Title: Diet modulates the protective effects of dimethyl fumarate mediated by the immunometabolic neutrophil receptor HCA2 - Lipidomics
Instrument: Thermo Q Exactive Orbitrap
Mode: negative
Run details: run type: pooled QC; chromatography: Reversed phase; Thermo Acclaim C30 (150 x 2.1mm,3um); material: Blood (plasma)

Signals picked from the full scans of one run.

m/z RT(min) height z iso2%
1782.0768 9.43 1.1e5 - -
956.5266 9.43 1.1e5 - -
1969.0549 9.43 1.1e5 - -
1952.0892 9.43 1.0e5 1 -
1807.0835 9.43 9.4e4 - -
1210.4848 9.47 2.6e5 - -
1476.8586 9.47 2.1e5 - -
962.5364 9.47 1.8e5 - -
1023.5143 9.47 1.7e5 - -
996.4938 9.47 1.4e5 - -
1046.5544 9.47 9.3e4 - -
1882.0815 9.52 7.9e4 - -
1741.1536 9.56 3.0e5 1 73
1623.1504 9.56 3.0e5 1 -
1618.1950 9.56 2.8e5 - -
806.5344 9.56 2.6e5 1 -
1717.1564 9.56 2.5e5 1 81
1686.1822 9.56 2.3e5 1 -
1124.5267 9.56 2.3e5 1 -
1809.1360 9.56 2.1e5 1 -
1910.1068 9.56 1.8e5 1 64
1786.1465 9.56 1.5e5 - -
1192.5149 9.56 1.1e5 - -
1909.1006 9.56 8.3e4 - -
811.6197 9.62 3.0e5 - -
736.5772 9.62 2.8e5 - -
2627.6705 9.62 1.8e5 1 -
2680.6436 9.62 1.4e5 - -
1779.0848 9.62 1.4e5 - -
2531.6813 9.62 1.4e5 - -
2649.6557 9.62 1.4e5 1 -
2599.6671 9.62 1.2e5 - -
1848.0708 9.62 1.1e5 - -
1781.0826 9.62 1.1e5 - -
1877.1039 9.62 1.1e5 - -
869.5675 9.62 9.8e4 - -
378.1536 9.62 6.9e4 - -
967.5532 9.66 3.3e5 - -
2603.6543 9.66 3.1e5 - -
1930.0559 9.66 2.9e5 1 78
2682.6500 9.66 2.8e5 1 76
1711.0973 9.66 2.5e5 1 -
1842.1213 9.66 2.3e5 1 62
730.5401 9.66 2.2e5 1 -
2672.6431 9.66 2.1e5 - -
2544.6832 9.66 2.0e5 1 -
2490.7066 9.66 1.9e5 - -
1897.0854 9.66 1.8e5 1 -
842.5465 9.66 1.8e5 - -
2705.6239 9.66 1.8e5 1 -
2612.6546 9.66 1.7e5 - -
2559.6941 9.66 1.7e5 - -
2702.6148 9.66 1.6e5 - -
1015.5075 9.66 1.6e5 - -
2588.6603 9.66 1.4e5 - -
1998.0392 9.66 1.4e5 1 102
970.5257 9.66 1.3e5 - -
2714.6332 9.66 1.2e5 1 -
2571.6787 9.66 1.2e5 - -
2771.5992 9.66 9.7e4 - -
814.5015 9.73 3.0e5 1 -
1873.0859 9.73 2.8e5 1 79
1225.4863 9.73 2.7e5 1 -
943.5075 9.73 2.6e5 - -
1730.1544 9.73 2.0e5 1 -
808.5116 9.73 2.0e5 - -
1787.1373 9.73 1.8e5 1 -
1798.1427 9.73 1.7e5 1 -
1941.0769 9.73 1.6e5 1 88
1103.5318 9.73 1.5e5 - -
1967.0778 9.73 1.4e5 1 -
1035.5405 9.73 1.3e5 - -
1840.1098 9.73 1.2e5 1 -
1978.0916 9.73 1.1e5 - -
2010.0627 9.73 1.1e5 - -
1900.1009 9.73 1.1e5 - -
2640.6511 9.73 1.0e5 - -
2806.6116 9.73 9.4e4 - -
1915.0638 9.73 8.6e4 - -
1790.1156 9.73 7.8e4 - -
750.5462 9.79 2.4e5 - -
1082.5589 9.79 1.8e5 - -
1042.4952 9.79 1.2e5 - -
1189.4360 9.79 1.1e5 - -
1293.4755 9.79 9.3e4 - -
1014.5695 9.83 2.4e5 1 -
736.5509 9.83 1.3e5 - -
782.5339 9.83 9.2e4 - -
1058.5556 9.87 2.8e5 - -
780.5570 9.87 2.6e5 1 -
946.5377 9.87 1.1e5 - -
1782.1025 9.87 9.4e4 - -
325.1847 9.87 7.5e4 - -
1049.5283 9.87 6.4e4 - -
1760.1321 9.87 6.2e4 - -
1014.5239 9.87 6.1e4 - -
1850.0903 9.87 5.9e4 - -
1725.1192 9.87 5.8e4 - -
1917.0753 9.87 5.6e4 - -
980.5361 9.87 4.8e4 - -
